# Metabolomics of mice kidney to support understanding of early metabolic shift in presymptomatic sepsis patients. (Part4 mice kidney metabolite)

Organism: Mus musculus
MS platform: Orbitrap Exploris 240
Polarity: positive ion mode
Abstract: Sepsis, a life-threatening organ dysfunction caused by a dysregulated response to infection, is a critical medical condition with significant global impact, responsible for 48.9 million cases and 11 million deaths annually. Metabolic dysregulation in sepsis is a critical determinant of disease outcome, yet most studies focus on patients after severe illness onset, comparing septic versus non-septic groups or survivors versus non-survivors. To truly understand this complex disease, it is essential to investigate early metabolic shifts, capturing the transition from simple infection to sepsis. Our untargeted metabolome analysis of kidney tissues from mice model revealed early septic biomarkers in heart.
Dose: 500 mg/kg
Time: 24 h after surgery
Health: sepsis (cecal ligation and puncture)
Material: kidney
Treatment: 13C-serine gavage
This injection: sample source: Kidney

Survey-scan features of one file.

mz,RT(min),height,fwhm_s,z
117.959,0.13,5.4e5,5,-
173.029,0.19,2.3e5,25,-
431.819,0.21,3.7e5,36,1
417.840,0.21,1.4e5,19,-
159.013,0.22,7.5e5,33,-
79.956,0.25,4.3e5,8,-
400.801,0.25,1.9e5,44,-
81.954,0.26,2.1e5,16,-
88.968,0.26,1.6e5,12,-
150.969,0.27,1.0e6,14,1
135.969,0.27,4.5e5,43,-
191.972,0.27,4.4e5,38,-
96.982,0.27,2.1e5,21,-
89.964,0.28,7.1e5,24,1
264.873,0.28,4.3e5,12,1
104.963,0.28,3.7e5,15,-
263.889,0.28,3.6e5,12,-
73.969,0.28,3.6e5,40,-
282.883,0.28,1.7e5,14,-
115.963,0.28,1.4e5,48,-
462.825,0.70,2.2e5,45,1
176.972,0.83,1.8e5,51,-
89.964,0.88,6.9e5,28,-
112.112,0.90,5.1e5,2,1
73.969,0.90,4.0e5,4,-
303.148,0.91,1.3e6,3,1
293.119,0.91,1.1e6,3,1
265.145,0.91,1.1e6,3,1
204.220,0.91,7.8e5,3,1
449.078,0.91,3.3e5,3,1
259.143,0.91,2.4e5,3,-
256.134,0.91,2.3e5,3,-
297.115,0.91,2.2e5,3,-
329.096,0.91,1.9e5,3,-
85.089,0.91,1.9e5,3,-
302.140,0.91,1.7e5,3,-
118.966,0.91,1.5e5,52,-
335.265,0.93,3.7e5,3,1
172.992,0.93,1.8e5,50,-
331.093,0.93,1.5e5,3,-
208.087,0.96,3.2e5,3,-
75.092,0.96,2.9e5,3,-
248.090,0.96,2.1e5,5,-
147.163,0.96,1.5e5,4,-
210.085,0.96,1.5e5,3,-
278.207,0.99,3.8e5,3,1
86.993,1.02,1.4e6,3,1
216.951,1.02,1.3e6,3,1
101.008,1.02,1.1e6,3,1
130.965,1.02,1.0e6,3,-
105.003,1.02,9.8e5,3,1
132.998,1.02,8.8e5,3,1
234.961,1.02,7.4e5,3,1
218.984,1.02,7.3e5,3,-
148.976,1.02,6.7e5,3,-
102.970,1.02,6.6e5,3,-
232.928,1.02,5.0e5,3,-
116.986,1.02,4.3e5,3,-
114.988,1.02,3.6e5,3,1
248.900,1.02,3.3e5,4,-
68.982,1.02,3.1e5,3,1
232.999,1.02,3.1e5,3,-
214.918,1.02,2.9e5,3,-
151.009,1.02,2.4e5,3,-
86.009,1.02,2.2e5,3,-
219.984,1.02,2.0e5,3,-
147.014,1.02,1.9e5,3,-
220.981,1.02,1.9e5,3,-
137.029,1.02,1.6e5,3,-
200.973,1.02,1.6e5,3,-
249.949,1.02,1.6e5,3,1
346.909,1.02,1.6e5,3,-
230.890,1.02,1.4e5,5,-
198.940,1.02,1.4e5,3,-
218.186,1.02,1.4e5,3,-
119.959,1.02,1.4e5,9,-
89.107,1.03,3.7e5,3,-
232.923,1.03,1.8e5,4,1
125.953,1.03,1.5e5,3,-
191.139,1.05,7.6e5,3,-
627.201,1.05,2.5e5,3,-
288.155,1.05,1.9e5,3,-
133.097,1.06,1.2e6,3,-
116.071,1.06,1.2e6,3,-
163.108,1.06,4.4e5,3,-
115.087,1.06,4.2e5,3,-
185.090,1.06,3.2e5,3,-
70.065,1.06,2.2e5,3,-
128.071,1.06,1.8e5,3,-
145.097,1.06,1.6e5,4,-
298.187,1.07,9.3e5,3,1
84.081,1.07,6.5e5,5,-
304.895,1.07,4.7e5,2,-
129.102,1.07,2.5e5,5,-
212.852,1.09,1.1e6,2,-
185.069,1.09,1.1e6,3,-
158.922,1.09,1.0e6,3,-
120.966,1.09,8.2e5,3,-
278.881,1.09,6.7e5,3,-
262.907,1.09,6.0e5,2,-
